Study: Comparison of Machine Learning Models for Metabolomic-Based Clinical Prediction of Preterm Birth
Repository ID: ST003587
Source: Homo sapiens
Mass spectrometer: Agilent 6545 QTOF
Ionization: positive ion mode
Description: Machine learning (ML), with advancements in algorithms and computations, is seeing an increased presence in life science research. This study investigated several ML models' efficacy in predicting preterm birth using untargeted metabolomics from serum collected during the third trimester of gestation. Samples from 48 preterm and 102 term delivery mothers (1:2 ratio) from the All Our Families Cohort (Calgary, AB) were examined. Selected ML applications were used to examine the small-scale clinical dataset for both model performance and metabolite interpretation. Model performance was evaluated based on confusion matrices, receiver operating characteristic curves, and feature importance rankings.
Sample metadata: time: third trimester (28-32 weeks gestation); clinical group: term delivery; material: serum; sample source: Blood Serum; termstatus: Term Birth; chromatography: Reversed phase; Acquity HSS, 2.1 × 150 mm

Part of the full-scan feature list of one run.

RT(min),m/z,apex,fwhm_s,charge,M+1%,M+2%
1.99,154.047,3.3e3,8,-,-,-
1.99,113.523,2.0e3,7,-,-,-
1.99,223.082,1.4e3,6,-,-,-
2.00,204.123,4.7e3,7,1,11,-
2.00,245.099,3.8e3,10,-,-,-
2.00,186.081,9.1e2,8,-,-,-
2.01,273.093,2.6e3,11,-,-,-
2.01,418.191,2.3e3,7,-,-,-
2.01,183.062,1.9e3,8,-,-,-
2.01,211.093,8.0e2,7,-,-,-
2.02,234.133,6.3e3,13,1,11,-
2.02,190.143,1.1e3,10,-,-,-
2.04,162.091,1.2e3,16,-,-,-
2.04,253.117,3.3e3,7,1,15,-
2.04,159.529,1.0e3,5,-,-,-
2.05,239.077,3.3e3,7,-,-,-
2.05,261.058,1.2e3,6,-,-,-
2.05,395.151,1.1e3,13,-,-,-
2.05,83.085,2.0e3,5,-,-,-
2.07,262.127,1.4e3,11,-,-,-
2.07,88.075,1.1e3,8,-,-,-
2.08,188.128,1.1e3,9,-,-,-
2.09,122.096,2.5e3,12,-,-,-
2.09,200.061,9.5e2,8,-,-,-
2.11,159.065,1.9e3,7,-,-,-
2.11,158.027,1.7e3,5,-,-,-
2.12,272.134,2.3e3,6,-,-,-
2.12,221.039,9.0e2,9,-,-,-
2.13,180.062,9.3e2,9,-,-,-
2.14,141.958,5.5e3,107,-,-,-
2.15,187.094,1.6e3,7,-,-,-
2.15,166.047,8.8e2,11,-,-,-
2.16,156.063,2.6e3,6,-,-,-
2.18,168.063,5.6e3,7,1,7,-
2.18,191.079,1.8e3,9,-,-,-
2.18,197.078,1.1e3,18,-,-,-
2.18,124.075,8.2e2,7,-,-,-
2.18,289.124,4.3e3,9,-,-,-
2.19,227.052,1.8e3,18,-,-,-
2.19,239.052,8.4e2,10,-,-,-
2.20,231.083,5.4e3,8,1,9,-
2.20,101.059,1.4e3,6,-,-,-
2.21,210.073,1.3e3,10,-,-,-
2.21,136.086,1.0e3,7,-,-,-
2.21,99.044,4.2e3,7,1,6,-
2.22,124.028,4.2e3,7,-,-,-
2.22,98.518,2.1e3,7,-,-,-
2.23,171.062,4.7e3,24,-,-,-
2.23,139.036,3.4e3,8,1,9,-
2.23,247.048,3.0e3,7,-,-,-
2.23,299.047,2.4e3,5,-,-,-
2.23,186.073,8.6e2,8,-,-,-
2.23,240.083,1.9e3,8,-,-,-
2.23,277.065,1.9e3,5,-,-,-
2.23,136.028,1.2e3,5,-,-,-
2.24,212.000,1.1e3,7,-,-,-
2.26,68.993,5.1e3,113,-,-,-
2.26,182.985,1.5e3,83,-,-,-
2.28,204.123,2.4e3,7,-,-,-
2.29,89.507,6.5e3,113,-,-,-
2.30,143.067,6.2e3,6,-,-,-
2.30,198.074,1.1e3,22,-,-,-
2.31,247.128,1.0e3,7,-,-,-
2.32,122.964,1.6e3,171,-,-,-
2.35,145.035,1.0e3,96,-,-,-
2.35,152.068,2.1e3,16,-,-,-
2.35,127.038,1.2e3,8,-,-,-
2.36,149.020,2.2e3,8,-,-,-
2.37,156.063,3.5e3,7,-,-,-
2.40,211.094,9.6e2,10,-,-,-
2.40,228.085,1.8e3,15,-,-,-
2.41,229.104,1.5e3,12,-,-,-
2.42,157.096,5.1e3,4,1,8,-
2.42,111.091,3.0e3,5,-,-,-
2.42,242.099,2.6e3,11,-,-,-
2.43,195.082,2.4e3,18,-,-,-
2.45,90.008,8.4e2,40,-,-,-
2.45,136.075,9.9e2,6,-,-,-
2.46,202.143,3.4e3,8,1,16,-
2.46,163.034,2.6e3,6,-,-,-
2.46,209.092,4.7e3,7,1,10,-
2.47,169.047,2.8e3,17,-,-,-
2.47,334.172,9.0e2,9,-,-,-
2.48,219.083,1.0e3,9,-,-,-
2.48,223.082,1.2e3,9,-,-,-
2.51,172.097,1.0e3,12,-,-,-
2.51,126.055,2.5e3,8,-,-,-
2.52,471.229,2.1e3,6,-,-,-
2.52,215.052,2.0e3,13,-,-,-
2.52,319.099,8.7e2,11,-,-,-
2.53,210.049,3.1e3,6,-,-,-
2.54,107.049,5.0e3,7,1,10,-
2.54,250.038,1.4e3,6,-,-,-
2.54,118.065,1.4e3,7,-,-,-
2.54,283.164,1.1e3,12,-,-,-
2.55,287.109,1.1e3,7,-,-,-
2.55,131.049,6.7e3,6,1,11,-
2.55,149.060,4.7e3,7,-,-,-
2.55,188.068,4.2e3,6,-,-,-
2.55,91.054,4.2e3,7,-,-,-
2.55,93.070,1.9e3,7,-,-,-
2.55,102.046,1.9e3,7,-,-,-
2.55,167.067,1.9e3,13,-,-,-
2.55,105.070,1.4e3,7,-,-,-
2.55,119.072,1.3e3,7,-,-,-
2.55,225.123,1.2e3,13,-,-,-
2.56,77.038,3.4e3,7,-,-,-
2.57,211.057,2.9e3,10,-,-,-
2.57,273.093,1.7e3,9,-,-,-
2.57,282.118,1.6e3,4,1,17,-
2.57,175.107,3.0e3,9,1,10,-
2.57,187.057,1.0e3,10,-,-,-
2.58,328.138,4.2e3,18,1,18,-
2.60,118.046,1.7e3,7,-,-,-
2.60,189.043,4.0e3,5,1,12,-
2.61,185.078,6.2e3,12,1,9,-
2.61,216.084,1.5e3,10,-,-,-
2.61,310.127,1.4e3,18,-,-,-
2.61,92.536,1.7e3,6,-,-,-
2.61,87.080,1.5e3,6,-,-,-
2.65,203.052,3.3e3,8,-,-,-
2.65,159.065,1.7e3,9,-,-,-
2.66,116.070,1.1e3,15,-,-,-
2.66,221.040,8.7e2,8,-,-,-
2.68,90.091,3.5e3,9,-,-,-
2.69,114.091,2.5e3,8,-,-,-
2.69,285.177,1.8e3,6,1,18,-
2.70,204.123,2.5e3,6,1,12,-
2.71,239.077,1.1e3,6,-,-,-
2.72,261.058,2.2e3,6,-,-,-
2.73,303.103,1.8e3,10,-,-,-
2.74,170.081,1.4e3,10,-,-,-
2.74,180.101,1.1e3,6,-,-,-
2.75,187.094,1.6e3,6,-,-,-
2.75,81.520,9.5e2,16,-,-,-
2.77,181.094,3.9e3,13,-,-,-
2.77,186.073,2.0e3,6,-,-,-
2.78,231.083,4.3e3,10,-,-,-
2.78,184.065,2.5e3,6,-,-,-
2.78,233.099,1.9e3,40,-,-,-
2.78,193.046,1.1e3,12,-,-,-
2.78,205.044,3.2e3,5,-,-,-
2.78,261.120,1.7e3,15,1,20,-
2.78,120.531,9.0e2,7,-,-,-
2.80,319.098,3.0e3,5,1,12,-
2.82,185.042,2.6e3,8,-,-,-
2.82,164.068,1.8e3,7,-,-,-
2.82,165.052,8.9e2,11,-,-,-
2.83,158.002,2.3e3,132,-,-,-
2.83,224.126,1.4e3,6,-,-,-
2.83,334.172,2.0e3,5,-,-,-
2.83,154.047,2.0e3,6,-,-,-
2.83,307.161,1.1e3,5,-,-,-
2.83,254.099,8.9e2,7,-,-,-
2.84,138.091,9.5e2,5,-,-,-
2.84,216.123,4.4e3,4,1,13,-
2.84,299.159,1.0e3,6,-,-,-
2.84,240.084,9.1e2,7,-,-,-
2.85,321.141,2.1e3,6,1,18,-
2.85,240.122,1.4e3,13,-,-,-
2.85,125.986,5.0e3,179,-,-,-
2.85,218.174,1.2e3,3,-,-,-
2.86,320.157,2.8e3,5,-,-,-
2.86,123.091,1.5e3,40,-,-,-
2.87,147.053,5.2e3,7,1,7,-
2.87,182.079,1.7e3,10,-,-,-
2.87,203.088,1.1e3,7,-,-,-
2.88,197.078,4.1e3,5,-,-,-
2.88,132.003,6.0e3,164,-,-,-
2.88,215.088,4.2e3,5,1,10,-
2.88,211.093,2.2e3,6,-,-,-
2.88,224.089,1.8e3,7,-,-,-
2.88,208.094,1.3e3,6,-,-,-
2.89,207.087,5.1e3,5,-,-,-
2.89,201.073,3.4e3,5,-,-,-
2.89,171.062,3.4e3,5,-,-,-
2.89,167.067,3.0e3,4,-,-,-
2.89,152.107,9.7e2,4,-,-,-
2.89,155.068,8.5e2,7,-,-,-
2.89,315.104,8.0e2,7,-,-,-
2.90,302.146,1.4e3,5,-,-,-
2.90,289.124,1.3e3,5,-,-,-
2.90,319.138,1.2e3,5,-,-,-
2.90,342.155,9.8e2,4,-,-,-
2.90,241.104,8.7e2,13,-,-,-
2.90,156.102,8.5e2,4,-,-,-
2.90,206.102,8.4e2,3,-,-,-
2.90,255.083,1.8e3,10,-,-,-
2.90,228.085,1.5e3,4,-,-,-
2.90,212.128,1.5e3,5,-,-,-
2.90,130.065,1.1e3,8,-,-,-
2.91,191.092,1.7e3,5,-,-,-
2.91,226.105,1.6e3,7,-,-,-
2.92,172.133,9.9e2,5,-,-,-
2.93,259.075,1.5e3,5,-,-,-
2.93,184.169,6.3e3,4,1,12,-
2.93,102.091,1.6e3,5,-,-,-
2.95,212.148,1.8e3,6,-,-,-
2.95,219.053,1.7e3,5,-,-,-
2.95,133.086,7.9e2,5,-,-,-
2.96,233.077,2.5e3,5,-,-,-
2.97,117.540,1.7e3,5,-,-,-
2.97,125.024,1.1e3,5,-,-,-
2.97,264.613,9.7e2,3,2,49,-
2.98,296.064,1.1e3,5,-,-,-
2.98,188.031,3.0e3,5,-,-,-
2.99,379.710,5.6e3,4,2,40,-
2.99,116.071,1.3e3,7,-,-,-
2.99,273.093,3.3e3,5,-,-,-
2.99,138.053,1.5e3,8,-,-,-
2.99,181.047,1.1e3,8,-,-,-
2.99,138.091,1.1e3,7,-,-,-
2.99,149.023,8.8e2,5,-,-,-
3.00,228.120,2.9e3,4,-,-,-
3.01,147.030,2.0e3,54,-,-,-
3.01,242.100,1.6e3,7,-,-,-
3.02,223.057,3.1e3,4,1,11,-
3.02,180.063,2.0e3,17,-,-,-
3.02,223.105,8.5e2,4,-,-,-
3.02,245.099,6.6e3,5,1,8,-
3.02,121.520,1.6e3,4,-,-,-
3.02,101.007,1.3e3,5,-,-,-
3.02,252.083,1.2e3,5,-,-,-
3.02,249.064,1.2e3,4,-,-,-
3.02,437.310,1.0e3,4,1,33,-
3.03,195.063,2.1e3,6,-,-,-
3.03,207.023,1.5e3,5,-,-,-
3.04,289.124,2.0e3,5,1,16,-
3.04,232.154,3.7e3,9,1,14,-
3.05,231.120,2.4e3,4,1,15,-
3.05,178.122,1.0e3,25,-,-,-
3.06,167.067,2.4e3,5,-,-,-
3.06,192.063,2.1e3,6,-,-,-
3.06,238.107,2.0e3,4,-,-,-
3.06,110.059,8.1e2,7,-,-,-
3.07,168.064,5.7e3,5,1,8,-
3.07,170.117,2.3e3,4,-,-,-
3.07,106.004,8.6e2,106,-,-,-
3.08,84.960,2.7e3,179,-,-,-
3.08,212.090,1.7e3,5,-,-,-
3.08,257.148,1.2e3,5,-,-,-
3.08,176.073,2.4e3,6,-,-,-
3.08,183.072,2.3e3,3,-,-,-
3.08,279.131,1.1e3,9,-,-,-
3.09,151.039,1.2e3,4,-,-,-
3.09,140.068,4.2e3,23,1,7,-
3.09,257.098,4.0e3,6,-,-,-
3.09,215.089,3.4e3,5,1,11,-
3.09,130.526,1.3e3,4,-,-,-
3.09,184.094,1.1e3,6,-,-,-
3.09,110.011,1.1e3,6,-,-,-
3.09,190.047,9.5e2,4,-,-,-
3.09,293.146,8.9e2,4,-,-,-
3.09,253.066,8.5e2,8,-,-,-
3.10,201.073,6.3e3,6,1,9,-
3.10,169.096,1.8e3,3,-,-,-
3.10,104.008,1.2e3,97,-,-,-
3.10,303.140,1.0e3,4,-,-,-
3.10,144.102,1.7e3,6,-,-,-
3.11,165.052,1.2e3,9,-,-,-
3.12,186.112,8.9e2,4,-,-,-
3.13,201.109,2.1e3,4,-,-,-
3.14,172.133,5.3e3,4,-,-,-
3.14,170.081,1.5e3,10,-,-,-
3.14,315.104,1.1e3,8,-,-,-
3.14,251.054,1.3e3,4,-,-,-
3.14,107.541,1.2e3,5,-,-,-
3.15,87.028,1.6e3,5,-,-,-
3.15,182.078,5.7e3,9,-,-,-
3.15,219.053,4.9e3,5,1,12,-
3.15,224.089,4.3e3,8,-,-,-
3.15,225.118,1.5e3,2,-,-,-
3.15,199.058,1.4e3,7,-,-,-
3.15,200.127,8.0e2,4,-,-,-
3.16,280.078,2.7e3,5,1,14,-
3.16,204.159,2.2e3,4,-,-,-
3.16,144.080,1.0e3,6,-,-,-
3.16,133.051,8.1e2,5,-,-,-
3.16,183.063,4.2e3,7,1,10,-
3.16,319.136,1.2e3,7,-,-,-
3.17,182.042,1.2e3,4,-,-,-
3.18,329.203,3.5e3,3,1,15,-
3.18,106.041,1.7e3,4,-,-,-
3.18,227.138,6.3e3,4,1,11,-
3.18,173.080,2.4e3,7,-,-,-
3.18,173.129,2.3e3,4,-,-,-
3.18,126.554,1.9e3,4,-,-,-
3.18,242.100,1.7e3,6,-,-,-
3.18,471.229,1.3e3,4,1,23,-
3.18,128.106,1.0e3,4,-,-,-
3.18,149.057,8.8e2,4,-,-,-
3.19,367.230,4.8e3,3,1,14,-
3.19,257.080,8.3e2,3,-,-,-
3.19,277.123,1.7e3,13,-,-,-
3.19,258.206,1.6e3,6,-,-,-
3.19,272.135,1.3e3,4,-,-,-
3.19,183.099,1.0e3,5,-,-,-
3.19,235.054,7.9e2,5,-,-,-
3.20,168.099,2.0e3,6,-,-,-
3.20,461.239,8.2e2,3,-,-,-
3.20,126.055,2.9e3,4,1,18,-
3.20,185.128,2.9e3,3,-,-,-
3.20,146.117,1.8e3,4,-,-,-
3.20,100.112,1.1e3,4,-,-,-
3.20,237.123,8.5e2,4,-,-,-
3.20,193.084,8.2e2,6,-,-,-
3.21,247.114,4.0e3,6,1,12,-
3.21,379.182,1.1e3,4,-,-,-
3.22,319.161,3.0e3,17,-,-,-
3.22,199.106,2.4e3,2,-,-,-
3.22,108.044,2.3e3,4,-,-,-
3.22,255.133,1.1e3,4,-,-,-
3.22,267.141,1.5e3,3,-,-,-
3.22,259.114,1.3e3,20,-,-,-
3.23,303.104,3.9e3,6,1,13,-
3.23,222.073,7.9e2,4,-,-,-
3.24,111.043,9.7e2,5,-,-,-
3.24,261.121,2.8e3,14,1,17,-
3.24,143.070,2.3e3,4,-,-,-
3.24,253.067,1.2e3,5,-,-,-
3.24,165.052,1.2e3,5,-,-,-
3.24,190.144,9.3e2,4,-,-,-
3.25,180.063,1.5e3,6,-,-,-
3.25,214.143,1.4e3,4,-,-,-
3.26,334.172,9.0e2,5,-,-,-
3.26,165.112,4.5e3,3,1,9,-
3.26,140.143,2.6e3,4,-,-,-
3.26,249.064,1.5e3,4,1,24,-
3.26,283.164,1.1e3,11,-,-,-
3.26,182.138,9.4e2,4,-,-,-
3.26,113.059,8.7e2,4,-,-,-
3.26,105.525,8.4e2,6,-,-,-
3.27,276.143,3.2e3,5,1,17,-
3.27,175.034,3.1e3,5,-,-,-
3.27,255.083,1.6e3,10,-,-,-
3.27,404.214,6.6e3,3,1,18,-
3.27,169.017,1.8e3,4,-,-,-
3.27,335.157,1.1e3,7,-,-,-
3.28,260.110,2.7e3,4,-,-,-
3.28,153.052,1.7e3,5,-,-,-
3.28,102.033,1.3e3,4,-,-,-
3.28,472.682,1.0e3,3,2,46,-
3.28,966.338,9.4e2,3,1,35,-
3.28,944.355,8.2e2,3,-,-,-
3.29,169.060,2.5e3,4,-,-,-
3.29,491.655,1.7e3,4,2,44,-
3.29,164.068,1.4e3,6,-,-,-
3.29,301.125,5.2e3,8,1,12,-
3.30,273.130,3.2e3,7,1,17,-
3.30,199.066,3.1e3,4,-,-,-
3.31,258.169,3.2e3,3,1,16,-
3.31,272.134,2.1e3,4,-,-,-
3.31,250.105,1.4e3,4,-,-,-
3.32,209.078,6.3e3,5,-,-,-
3.32,256.115,1.8e3,6,-,-,-
3.34,199.059,2.4e3,3,-,-,-
3.34,171.062,1.4e3,6,-,-,-
3.34,270.130,9.5e2,8,-,-,-
3.34,197.128,8.1e2,3,-,-,-
3.35,220.057,2.3e3,3,1,13,-
3.35,180.101,1.1e3,5,-,-,-
3.35,542.293,5.2e3,3,1,24,-
3.35,323.156,3.0e3,11,1,17,-
3.35,182.080,2.9e3,5,-,-,-
3.35,139.073,1.2e3,4,-,-,-
3.35,89.530,9.1e2,4,-,-,-
3.35,375.124,8.7e2,4,-,-,-
3.36,351.151,1.7e3,7,1,22,-
3.36,254.099,1.4e3,7,-,-,-
3.36,61.007,1.2e3,43,-,-,-
3.36,115.075,1.0e3,5,-,-,-
3.36,103.528,8.9e2,3,-,-,-
3.36,127.075,6.3e3,3,1,7,-
3.36,247.048,2.7e3,4,-,-,-
3.36,191.029,1.8e3,4,-,-,-
3.36,277.116,1.3e3,4,-,-,-
3.36,169.047,1.2e3,3,-,-,-
3.36,133.076,8.4e2,4,-,-,-
3.36,201.043,8.2e2,4,-,-,-
3.37,167.996,1.6e3,4,-,-,-
3.37,145.086,1.6e3,3,-,-,-
3.37,109.064,1.0e3,4,-,-,-
3.37,196.094,8.6e2,12,-,-,-
3.37,243.182,4.3e3,4,2,29,-
3.37,367.181,2.4e3,5,1,21,-
3.37,241.068,2.1e3,5,-,-,-
3.37,334.172,2.1e3,3,-,-,-
3.37,432.208,2.0e3,5,1,23,-
3.37,485.356,1.1e3,4,1,28,-
3.38,163.034,2.3e3,3,-,-,-
3.38,237.073,1.3e3,4,-,-,-
3.38,202.107,1.2e3,4,-,-,-
3.38,219.073,1.1e3,5,-,-,-
3.38,211.143,9.2e2,5,-,-,-
3.38,170.081,7.9e2,3,-,-,-
3.39,395.177,2.4e3,5,1,19,-
3.39,184.097,2.1e3,3,-,-,-
3.39,175.096,8.6e2,3,-,-,-
3.39,321.143,2.4e3,4,1,21,-
3.39,260.148,1.9e3,6,-,-,-
